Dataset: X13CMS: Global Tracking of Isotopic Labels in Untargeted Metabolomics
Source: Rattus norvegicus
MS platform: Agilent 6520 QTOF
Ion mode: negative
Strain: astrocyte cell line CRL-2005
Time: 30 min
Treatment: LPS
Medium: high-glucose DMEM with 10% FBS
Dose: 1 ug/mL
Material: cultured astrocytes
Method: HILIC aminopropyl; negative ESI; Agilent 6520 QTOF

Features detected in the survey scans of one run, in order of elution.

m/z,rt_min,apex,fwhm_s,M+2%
832.504,14.96,3.6e3,16,-
294.112,14.96,2.8e3,30,-
812.534,14.99,5.6e3,16,-
52.981,14.99,2.8e3,128,-
132.011,15.01,4.7e3,102,-
74.962,15.03,2.9e3,132,-
788.534,15.06,9.5e3,17,-
782.489,15.07,2.4e3,17,-
784.504,15.09,3.4e3,14,-
178.051,15.13,2.8e3,62,-
758.490,15.15,6.9e3,17,-
760.504,15.16,1.0e4,16,14
469.162,15.18,2.6e3,18,-
732.474,15.26,3.3e3,16,-
152.936,15.37,2.7e3,127,-
267.939,15.38,2.2e3,48,-
437.039,15.42,2.4e3,60,-
231.963,15.43,3.3e3,39,-
269.936,15.45,2.2e3,31,-
331.100,15.45,2.2e3,43,-
435.042,15.49,3.9e3,65,-
117.054,15.49,2.3e3,22,-
174.006,15.51,4.6e3,51,-
378.087,15.53,4.0e3,53,-
257.234,15.53,2.3e3,8,-
152.023,15.54,8.5e3,43,-
341.106,15.54,6.1e3,62,-
368.966,15.56,3.1e3,16,-
379.080,15.59,8.3e3,62,-
401.127,15.60,3.4e3,86,-
250.042,15.60,2.3e3,8,-
241.215,15.65,2.6e3,87,-
343.968,15.71,3.0e3,21,-
127.000,15.78,4.6e3,20,-
132.952,15.78,3.0e3,129,-
136.891,15.92,3.4e3,129,-
134.894,15.93,8.3e3,130,-
250.039,15.99,2.7e3,8,-
130.957,16.01,6.8e3,129,-
262.057,16.02,2.4e3,77,-
